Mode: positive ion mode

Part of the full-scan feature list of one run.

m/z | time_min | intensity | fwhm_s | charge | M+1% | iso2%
113.020 | 13.44 | 2.8e1 | 47 | - | - | -
338.267 | 13.45 | 5.0e1 | 9 | - | - | -
639.080 | 13.45 | 2.9e1 | 4 | - | - | -
263.230 | 13.45 | 2.6e1 | 9 | - | - | -
531.240 | 13.47 | 7.1e1 | 12 | - | - | -
524.341 | 13.47 | 5.4e1 | 5 | - | - | -
474.250 | 13.48 | 3.7e1 | 7 | - | - | -
563.177 | 13.48 | 1.5e1 | 6 | - | - | -
271.085 | 13.49 | 3.2e1 | 3 | - | - | -
186.973 | 13.49 | 2.7e1 | 11 | - | - | -
973.413 | 13.50 | 1.8e1 | 4 | - | - | -
448.227 | 13.50 | 8.1e1 | 4 | - | - | -
991.468 | 13.50 | 4.7e1 | 7 | - | - | -
863.400 | 13.50 | 2.2e1 | 3 | - | - | -
987.428 | 13.51 | 3.5e1 | 3 | - | - | -
1021.368 | 13.51 | 3.1e1 | 4 | - | - | -
1019.359 | 13.51 | 1.7e1 | 4 | - | - | -
537.160 | 13.52 | 4.9e1 | 16 | - | - | -
888.473 | 13.53 | 3.8e1 | 5 | 1 | 61 | -
542.165 | 13.53 | 2.2e1 | 4 | - | - | -
336.313 | 13.54 | 5.4e1 | 4 | - | - | -
290.599 | 13.54 | 5.1e1 | 7 | - | - | -
1021.385 | 13.54 | 3.7e1 | 4 | - | - | -
894.423 | 13.54 | 3.5e1 | 6 | - | - | -
1023.385 | 13.54 | 1.9e1 | 7 | - | - | -
145.955 | 13.54 | 1.8e1 | 8 | - | - | -
511.692 | 13.54 | 1.7e1 | 8 | - | - | -
894.409 | 13.55 | 4.1e1 | 6 | - | - | -
304.962 | 13.55 | 3.6e1 | 8 | - | - | -
271.088 | 13.55 | 3.1e1 | 5 | - | - | -
291.601 | 13.55 | 2.9e1 | 6 | 1 | 28 | -
464.184 | 13.55 | 2.5e1 | 6 | - | - | -
538.161 | 13.55 | 2.4e1 | 5 | - | - | -
673.384 | 13.55 | 2.0e1 | 5 | - | - | -
887.453 | 13.55 | 1.6e1 | 4 | - | - | -
917.445 | 13.56 | 4.5e1 | 8 | 1 | 39 | -
617.380 | 13.56 | 4.4e1 | 6 | - | - | -
600.378 | 13.56 | 4.2e1 | 6 | - | - | -
536.152 | 13.56 | 3.0e1 | 13 | - | - | -
530.365 | 13.56 | 3.0e1 | 5 | - | - | -
